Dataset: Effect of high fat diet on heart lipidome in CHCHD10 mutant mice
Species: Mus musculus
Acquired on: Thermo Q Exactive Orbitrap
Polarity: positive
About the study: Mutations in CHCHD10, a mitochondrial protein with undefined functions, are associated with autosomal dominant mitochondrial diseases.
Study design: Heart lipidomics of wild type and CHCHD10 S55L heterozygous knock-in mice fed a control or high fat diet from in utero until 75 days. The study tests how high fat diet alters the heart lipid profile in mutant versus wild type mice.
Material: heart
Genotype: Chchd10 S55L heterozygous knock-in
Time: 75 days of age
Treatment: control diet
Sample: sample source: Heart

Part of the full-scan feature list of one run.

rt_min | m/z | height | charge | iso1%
22.74 | 672.628 | 8.0e5 | 1 | 51
22.74 | 906.810 | 5.1e5 | - | -
22.74 | 264.268 | 4.8e5 | - | -
22.74 | 383.330 | 3.2e5 | - | -
22.74 | 1031.821 | 3.2e5 | - | -
22.74 | 1041.808 | 3.2e5 | - | -
22.74 | 423.346 | 2.9e5 | - | -
22.76 | 788.615 | 6.1e6 | 1 | 40
22.76 | 722.628 | 5.1e6 | 1 | 55
22.76 | 888.764 | 3.5e6 | 1 | 53
22.76 | 651.535 | 1.9e6 | 1 | 48
22.76 | 1032.821 | 1.6e6 | 1 | 57
22.76 | 605.550 | 1.6e6 | 1 | 56
22.76 | 855.743 | 1.3e6 | 1 | 57
22.76 | 812.614 | 1.2e6 | - | -
22.76 | 813.687 | 1.1e6 | - | -
22.76 | 608.633 | 1.0e6 | 1 | 56
22.76 | 662.947 | 9.8e5 | 1 | 41
22.76 | 338.341 | 7.8e5 | - | -
22.76 | 794.568 | 6.3e5 | - | -
22.76 | 626.607 | 5.7e5 | 1 | 50
22.76 | 661.610 | 5.5e5 | - | -
22.76 | 930.775 | 3.7e5 | - | -
22.76 | 1084.850 | 3.5e5 | - | -
22.76 | 746.566 | 3.1e5 | - | -
22.76 | 629.586 | 2.8e5 | - | -
22.76 | 613.519 | 2.7e5 | - | -
22.78 | 995.330 | 5.9e6 | 1 | 90
22.78 | 994.329 | 5.9e6 | - | -
22.78 | 904.758 | 1.2e6 | 1 | 62
22.78 | 635.596 | 1.0e6 | 1 | 49
22.78 | 1128.316 | 7.6e5 | 1 | 105
22.78 | 617.585 | 5.8e5 | 1 | 48
22.78 | 678.640 | 2.9e5 | - | -
22.80 | 872.710 | 8.7e5 | 1 | 70
22.80 | 796.700 | 5.3e5 | 1 | 57
22.80 | 944.739 | 4.9e5 | - | -
22.80 | 882.766 | 4.6e5 | - | -
22.80 | 819.530 | 3.7e5 | - | -
22.82 | 786.657 | 1.1e6 | - | -
22.82 | 708.648 | 5.0e5 | - | -
22.82 | 709.651 | 4.8e5 | - | -
22.82 | 738.058 | 3.4e5 | 1 | 67
22.82 | 853.497 | 3.3e5 | - | -
22.82 | 1189.764 | 3.2e5 | - | -
22.84 | 704.691 | 5.3e5 | 1 | 52
22.84 | 1171.754 | 4.8e5 | 1 | 69
22.84 | 1028.802 | 4.4e5 | 1 | 87
22.84 | 619.529 | 4.0e5 | - | -
22.84 | 935.809 | 3.7e5 | - | -
22.84 | 637.558 | 3.0e5 | - | -
22.86 | 682.633 | 1.0e6 | 1 | 48
22.86 | 835.487 | 7.9e5 | 1 | 42
22.86 | 852.516 | 5.9e5 | - | -
22.86 | 806.569 | 3.3e5 | - | -
22.88 | 828.649 | 2.7e6 | 1 | 55
22.90 | 875.767 | 1.2e6 | 1 | 62
22.90 | 696.685 | 1.1e6 | 1 | 55
22.90 | 636.555 | 8.0e5 | - | -
22.90 | 660.952 | 4.3e5 | - | -
22.90 | 909.791 | 3.8e5 | - | -
22.90 | 439.379 | 3.7e5 | - | -
22.90 | 699.595 | 3.7e5 | - | -
22.90 | 820.847 | 2.9e5 | - | -
22.90 | 806.686 | 2.8e5 | - | -
22.90 | 1121.997 | 2.8e5 | - | -
22.90 | 736.060 | 2.8e5 | - | -
22.92 | 652.659 | 5.0e6 | 1 | 47
22.92 | 664.660 | 4.1e6 | 1 | 51
22.92 | 646.649 | 3.1e6 | 1 | 43
22.92 | 915.783 | 7.7e5 | - | -
22.92 | 824.737 | 5.3e5 | - | -
22.92 | 853.518 | 4.9e5 | - | -
22.92 | 907.812 | 4.8e5 | 1 | 78
22.92 | 932.828 | 4.6e5 | - | -
22.92 | 852.765 | 4.2e5 | - | -
22.92 | 923.845 | 4.0e5 | - | -
22.92 | 526.431 | 3.9e5 | - | -
22.92 | 677.000 | 3.5e5 | - | -
22.92 | 465.394 | 3.1e5 | - | -
22.92 | 944.825 | 2.9e5 | - | -
22.92 | 512.416 | 2.9e5 | - | -
22.92 | 694.602 | 2.8e5 | - | -
22.93 | 780.707 | 5.9e6 | 1 | 49
22.93 | 794.722 | 5.8e6 | 1 | 67
22.93 | 1069.349 | 4.5e6 | 1 | 82
22.93 | 840.762 | 4.4e6 | 1 | 72
22.93 | 549.487 | 4.2e6 | 1 | 39
22.93 | 437.362 | 4.0e6 | 1 | 31
22.93 | 1068.348 | 3.9e6 | - | -
22.93 | 766.691 | 2.7e6 | 1 | 73
22.93 | 752.677 | 2.4e6 | 1 | 56
22.93 | 806.722 | 2.3e6 | 1 | 50
22.93 | 768.706 | 2.3e6 | 1 | 49
22.93 | 820.738 | 2.2e6 | 1 | 60
22.93 | 754.691 | 2.1e6 | 1 | 51
22.93 | 849.752 | 1.6e6 | 1 | 83
22.93 | 857.758 | 1.5e6 | 1 | 67
22.93 | 948.857 | 1.4e6 | - | -
22.93 | 782.645 | 1.3e6 | 1 | 51
22.93 | 715.584 | 1.1e6 | 1 | 41
22.93 | 792.707 | 1.0e6 | 1 | 62
22.93 | 950.873 | 1.0e6 | 1 | 49
22.93 | 615.534 | 9.2e5 | 1 | 30
22.93 | 831.742 | 8.9e5 | - | -
22.93 | 726.659 | 8.2e5 | 1 | 56
22.93 | 740.676 | 8.0e5 | - | -
22.93 | 936.858 | 7.2e5 | 1 | 69
22.93 | 960.858 | 7.0e5 | 1 | 64
22.93 | 962.873 | 6.9e5 | 1 | 66
22.93 | 946.842 | 6.4e5 | 1 | 65
22.93 | 935.847 | 5.9e5 | - | -
22.93 | 1004.804 | 5.9e5 | - | -
22.93 | 823.737 | 5.7e5 | - | -
22.93 | 1182.926 | 5.6e5 | 1 | 74
22.93 | 737.057 | 5.2e5 | - | -
22.93 | 848.769 | 4.3e5 | - | -
22.93 | 589.518 | 3.5e5 | - | -
22.93 | 905.797 | 3.1e5 | - | -
22.95 | 411.346 | 3.9e6 | 1 | 27
22.95 | 551.504 | 3.2e6 | 1 | 41
22.95 | 919.813 | 3.0e6 | - | -
22.95 | 778.692 | 9.9e5 | 1 | 52
22.95 | 883.774 | 7.3e5 | 1 | 78
22.95 | 976.888 | 7.0e5 | 1 | 66
22.95 | 879.783 | 5.5e5 | - | -
22.95 | 731.558 | 5.2e5 | - | -
22.95 | 933.828 | 4.8e5 | - | -
22.95 | 653.549 | 4.3e5 | - | -
22.95 | 942.809 | 4.1e5 | - | -
22.95 | 972.858 | 4.1e5 | - | -
22.95 | 622.650 | 4.0e5 | - | -
22.95 | 726.696 | 3.8e5 | - | -
22.95 | 972.769 | 2.8e5 | - | -
22.97 | 748.644 | 6.2e6 | 1 | 50
22.97 | 832.740 | 1.1e6 | 1 | 49
22.97 | 409.331 | 6.4e5 | - | -
22.97 | 854.743 | 6.2e5 | - | -
22.97 | 804.708 | 3.6e5 | - | -
22.99 | 774.660 | 2.1e6 | 1 | 54
22.99 | 872.739 | 5.5e5 | - | -
22.99 | 383.315 | 5.0e5 | - | -
22.99 | 845.722 | 4.8e5 | - | -
23.01 | 809.490 | 3.1e6 | 1 | 54
23.01 | 722.665 | 2.6e6 | 1 | 32
23.01 | 914.780 | 1.4e6 | - | -
23.01 | 740.711 | 6.0e5 | - | -
23.03 | 696.649 | 1.9e6 | - | -
23.03 | 597.539 | 7.4e5 | - | -
23.03 | 421.382 | 4.6e5 | - | -
23.05 | 760.584 | 5.6e6 | 1 | 47
23.05 | 441.299 | 5.6e6 | 1 | 28
23.05 | 810.600 | 4.5e6 | 1 | 52
23.05 | 834.591 | 4.4e6 | - | -
23.05 | 777.617 | 4.4e6 | 1 | 77
23.05 | 787.603 | 4.3e6 | - | -
23.05 | 880.758 | 3.7e6 | 1 | 69
23.05 | 599.553 | 3.3e6 | 1 | 42
23.05 | 784.584 | 3.3e6 | - | -
23.05 | 373.237 | 3.0e6 | - | -
23.05 | 758.567 | 2.9e6 | 1 | 33
23.05 | 331.190 | 2.5e6 | - | -
23.05 | 631.471 | 1.9e6 | 1 | 53
23.05 | 549.393 | 1.9e6 | - | -
23.05 | 657.487 | 1.5e6 | - | -
23.05 | 409.382 | 1.4e6 | 1 | 31
23.05 | 611.554 | 1.3e6 | - | -
23.05 | 313.288 | 1.1e6 | - | -
23.05 | 381.242 | 1.1e6 | - | -
23.05 | 353.320 | 8.9e5 | - | -
23.05 | 586.541 | 8.8e5 | - | -
23.05 | 263.127 | 8.7e5 | - | -
23.05 | 880.795 | 7.8e5 | - | -
23.05 | 493.331 | 5.5e5 | - | -
23.05 | 339.304 | 4.7e5 | - | -
23.05 | 533.508 | 3.0e5 | - | -
23.07 | 853.681 | 7.1e6 | - | -
23.07 | 659.503 | 7.0e6 | 1 | 48
23.07 | 399.253 | 6.8e6 | 1 | 28
23.07 | 509.362 | 6.6e6 | 1 | 36
23.07 | 523.378 | 6.5e6 | 1 | 45
23.07 | 455.315 | 6.2e6 | 1 | 37
23.07 | 763.602 | 4.5e6 | 1 | 45
23.07 | 699.534 | 4.2e6 | 1 | 61
23.07 | 507.347 | 3.9e6 | 1 | 36
23.07 | 739.566 | 3.7e6 | 1 | 53
23.07 | 906.774 | 3.3e6 | 1 | 67
23.07 | 1143.366 | 3.2e6 | 1 | 92
23.07 | 531.408 | 3.2e6 | 1 | 46
23.07 | 838.669 | 3.1e6 | - | -
23.07 | 575.409 | 2.6e6 | 1 | 49
23.07 | 327.304 | 2.6e6 | - | -
23.07 | 727.566 | 2.6e6 | 1 | 67
23.07 | 1142.366 | 2.6e6 | - | -
23.07 | 387.252 | 2.4e6 | 1 | 19
23.07 | 477.445 | 2.4e6 | 1 | 21
23.07 | 545.508 | 2.3e6 | - | -
23.07 | 617.456 | 2.2e6 | 1 | 43
23.07 | 395.367 | 2.0e6 | - | -
23.07 | 481.331 | 1.9e6 | - | -
23.07 | 495.347 | 1.8e6 | 1 | 24
23.07 | 563.409 | 1.7e6 | 1 | 48
23.07 | 823.657 | 1.6e6 | 1 | 56
23.07 | 439.284 | 1.6e6 | - | -
23.07 | 413.268 | 1.5e6 | - | -
23.07 | 546.511 | 1.5e6 | - | -
23.07 | 521.362 | 1.5e6 | - | -
23.07 | 427.284 | 1.4e6 | - | -
23.07 | 341.320 | 1.3e6 | - | -
23.07 | 813.760 | 1.3e6 | - | -
23.07 | 537.393 | 1.3e6 | - | -
23.07 | 932.789 | 1.2e6 | - | -
23.07 | 781.613 | 1.1e6 | - | -
23.07 | 271.241 | 1.1e6 | - | -
23.07 | 725.548 | 1.1e6 | - | -
23.07 | 273.257 | 1.1e6 | - | -
23.07 | 453.300 | 1.1e6 | - | -
23.07 | 381.351 | 1.0e6 | - | -
23.07 | 864.701 | 1.0e6 | 1 | 84
23.07 | 259.242 | 9.9e5 | - | -
23.07 | 464.432 | 9.3e5 | - | -
23.07 | 950.732 | 9.2e5 | - | -
23.07 | 285.257 | 9.0e5 | - | -
23.07 | 475.429 | 8.5e5 | - | -
23.07 | 369.351 | 6.8e5 | - | -
23.07 | 251.127 | 5.3e5 | - | -
23.07 | 407.367 | 5.1e5 | - | -
23.07 | 299.273 | 5.0e5 | - | -
23.07 | 333.206 | 4.5e5 | - | -
23.07 | 732.580 | 4.5e5 | - | -
23.07 | 469.331 | 3.9e5 | - | -
23.07 | 359.221 | 3.8e5 | - | -
23.07 | 449.304 | 3.2e5 | - | -
23.09 | 916.795 | 3.3e6 | 1 | 69
23.09 | 685.519 | 2.3e6 | 1 | 51
23.09 | 319.190 | 1.7e6 | - | -
23.09 | 463.429 | 1.6e6 | - | -
23.09 | 589.424 | 1.6e6 | 1 | 45
23.09 | 585.539 | 1.4e6 | - | -
23.09 | 878.782 | 1.4e6 | - | -
23.09 | 643.472 | 1.1e6 | - | -
23.09 | 466.448 | 9.7e5 | - | -
23.09 | 355.335 | 8.4e5 | - | -
23.09 | 904.796 | 7.8e5 | - | -
23.09 | 367.336 | 4.6e5 | - | -
23.09 | 345.205 | 4.3e5 | - | -
23.11 | 896.747 | 7.0e6 | 1 | 78
23.11 | 833.584 | 2.8e6 | - | -
23.11 | 678.676 | 1.5e6 | - | -
23.11 | 551.409 | 1.2e6 | - | -
23.11 | 465.445 | 1.1e6 | - | -
23.11 | 934.843 | 9.2e5 | - | -
23.11 | 660.665 | 8.7e5 | - | -
23.11 | 697.652 | 7.3e5 | - | -
23.11 | 731.575 | 4.5e5 | - | -
23.13 | 828.682 | 5.1e6 | 1 | 66
23.13 | 802.691 | 4.5e6 | 1 | 58
23.13 | 776.675 | 3.4e6 | 1 | 61
23.13 | 724.644 | 3.2e6 | 1 | 44
23.13 | 698.628 | 1.4e6 | 1 | 44
23.13 | 637.611 | 1.0e6 | - | -
23.13 | 636.665 | 7.1e5 | - | -
23.13 | 698.255 | 5.3e5 | - | -
23.15 | 1056.834 | 2.2e6 | 1 | 81
23.15 | 593.587 | 7.4e5 | - | -
23.15 | 611.597 | 6.4e5 | - | -
23.15 | 1002.904 | 5.2e5 | - | -
23.17 | 918.810 | 4.3e6 | - | -
23.17 | 974.873 | 1.0e6 | 1 | 57
23.17 | 879.786 | 4.9e5 | - | -
23.17 | 653.549 | 3.7e5 | - | -
23.19 | 750.660 | 3.6e6 | 1 | 65
23.19 | 815.696 | 2.4e6 | - | -
23.19 | 843.711 | 1.5e6 | - | -
23.19 | 648.738 | 1.5e6 | 1 | 48
23.19 | 976.889 | 1.2e6 | 1 | 53
23.19 | 949.861 | 9.2e5 | 1 | 87
23.19 | 916.739 | 6.3e5 | 1 | 79
23.19 | 732.722 | 5.1e5 | - | -
23.19 | 680.480 | 4.4e5 | - | -
23.19 | 668.618 | 3.7e5 | - | -
23.19 | 994.328 | 3.6e5 | 2 | 159
23.19 | 847.293 | 3.2e5 | - | -
23.19 | 933.827 | 3.1e5 | - | -
23.19 | 772.273 | 3.0e5 | - | -
23.21 | 920.825 | 4.8e6 | 1 | 60
23.21 | 629.550 | 3.8e6 | 1 | 47
23.21 | 840.706 | 3.3e6 | 1 | 61
23.21 | 869.798 | 1.8e6 | - | -
23.21 | 829.712 | 1.1e6 | - | -
23.21 | 877.785 | 1.1e6 | - | -
23.21 | 662.947 | 9.2e5 | 1 | 49
23.21 | 978.902 | 7.0e5 | 1 | 52
23.21 | 964.889 | 5.6e5 | - | -
23.21 | 710.664 | 5.6e5 | - | -
23.21 | 642.603 | 5.5e5 | - | -
23.21 | 890.724 | 5.1e5 | 1 | 54
23.21 | 614.571 | 4.6e5 | - | -
23.21 | 859.772 | 4.3e5 | - | -
23.21 | 988.888 | 4.2e5 | 1 | 64
23.21 | 383.330 | 3.9e5 | - | -
23.21 | 921.312 | 3.3e5 | - | -
23.21 | 862.894 | 3.2e5 | - | -
23.21 | 676.999 | 3.2e5 | - | -
23.21 | 903.800 | 3.1e5 | - | -
23.21 | 1003.908 | 3.0e5 | - | -
23.23 | 1032.834 | 2.8e6 | 1 | 68
23.23 | 962.873 | 8.8e5 | 1 | 56
23.23 | 936.856 | 7.2e5 | - | -
23.23 | 313.273 | 6.0e5 | - | -
23.23 | 992.769 | 5.5e5 | 1 | 81
23.23 | 851.771 | 4.5e5 | - | -
23.23 | 1189.766 | 4.5e5 | - | -
23.23 | 734.569 | 4.3e5 | 2 | 72
23.23 | 810.715 | 4.2e5 | - | -
23.23 | 521.456 | 3.9e5 | - | -
23.23 | 808.702 | 3.8e5 | - | -
23.23 | 523.472 | 3.6e5 | - | -
23.23 | 920.311 | 3.4e5 | - | -
23.23 | 809.705 | 3.4e5 | - | -
23.23 | 940.795 | 3.2e5 | - | -
23.23 | 637.558 | 3.0e5 | - | -
23.23 | 1188.754 | 2.7e5 | - | -
23.25 | 822.753 | 2.8e6 | 1 | 59
23.25 | 808.737 | 2.6e6 | 1 | 60
23.25 | 465.393 | 1.2e6 | 1 | 33
23.25 | 724.716 | 1.1e6 | 1 | 50
23.25 | 493.425 | 8.9e5 | 1 | 34
23.25 | 680.691 | 7.2e5 | 1 | 40
23.25 | 467.409 | 5.9e5 | - | -
23.25 | 1023.881 | 5.0e5 | 1 | 75
23.25 | 920.753 | 3.1e5 | - | -
23.27 | 834.753 | 2.8e6 | 1 | 46
23.27 | 908.789 | 1.4e6 | 1 | 80
23.27 | 439.378 | 1.0e6 | - | -
23.27 | 519.440 | 9.5e5 | 1 | 42
23.27 | 743.615 | 7.4e5 | 1 | 59
23.27 | 982.819 | 6.8e5 | 1 | 53
23.27 | 522.561 | 5.9e5 | 1 | 51
23.27 | 398.435 | 4.7e5 | - | -
23.27 | 997.866 | 4.4e5 | - | -
23.27 | 657.584 | 4.2e5 | - | -
23.27 | 882.773 | 3.8e5 | 1 | 78
23.27 | 785.604 | 3.6e5 | - | -
23.29 | 848.769 | 3.3e6 | 1 | 54
23.29 | 796.734 | 1.1e6 | 1 | 39
23.29 | 782.720 | 9.9e5 | 1 | 50
23.31 | 1008.834 | 5.3e6 | 1 | 72
23.31 | 942.753 | 1.1e6 | 1 | 70
23.31 | 769.631 | 1.1e6 | 1 | 58
23.31 | 1058.847 | 8.1e5 | 1 | 58
23.31 | 338.341 | 7.9e5 | - | -
23.31 | 934.803 | 7.2e5 | 1 | 61
23.31 | 491.409 | 5.6e5 | - | -
23.31 | 794.645 | 4.0e5 | - | -
23.31 | 437.362 | 2.9e5 | - | -
23.33 | 802.764 | 6.4e5 | 1 | 59
23.33 | 834.716 | 4.9e5 | - | -
23.33 | 776.749 | 4.0e5 | - | -
23.33 | 860.732 | 3.2e5 | - | -
23.33 | 717.599 | 2.7e5 | - | -
23.35 | 837.521 | 3.8e6 | 1 | 49
23.35 | 837.735 | 6.0e5 | - | -
23.35 | 863.652 | 4.5e5 | 1 | 49
23.35 | 545.456 | 3.5e5 | - | -
23.35 | 1121.994 | 2.9e5 | - | -
23.37 | 1034.846 | 1.0e6 | 1 | 59
23.37 | 821.663 | 9.1e5 | 1 | 72
23.37 | 927.821 | 9.1e5 | - | -
23.37 | 661.951 | 5.0e5 | - | -
23.37 | 790.629 | 3.6e5 | - | -
23.37 | 392.287 | 3.4e5 | - | -
23.39 | 866.722 | 6.0e6 | 1 | 60
23.39 | 847.678 | 1.0e6 | 1 | 69
23.39 | 724.681 | 9.4e5 | 1 | 61
23.39 | 738.729 | 7.5e5 | 1 | 51
23.39 | 939.819 | 4.9e5 | - | -
23.39 | 618.513 | 4.7e5 | - | -
23.39 | 660.952 | 4.7e5 | - | -
23.39 | 664.732 | 4.2e5 | 1 | 64
23.39 | 828.779 | 3.7e5 | - | -
23.39 | 907.814 | 3.7e5 | - | -
23.39 | 932.827 | 3.4e5 | - | -
23.39 | 996.836 | 3.3e5 | - | -
23.39 | 570.457 | 3.0e5 | - | -
23.39 | 640.587 | 2.8e5 | - | -
23.39 | 617.550 | 2.8e5 | - | -
23.41 | 752.675 | 5.7e6 | 1 | 53
23.41 | 726.659 | 1.5e6 | 1 | 63
23.41 | 946.842 | 1.5e6 | 1 | 67
23.41 | 952.831 | 9.4e5 | - | -
23.41 | 913.805 | 8.2e5 | - | -
23.41 | 631.565 | 8.1e5 | 1 | 44
23.41 | 698.665 | 5.8e5 | 1 | 63
23.41 | 825.697 | 5.0e5 | - | -
23.41 | 412.451 | 4.9e5 | - | -
23.41 | 1084.868 | 4.6e5 | 1 | 79
23.41 | 571.472 | 4.1e5 | - | -
23.41 | 663.628 | 3.8e5 | - | -
23.41 | 736.061 | 3.6e5 | - | -
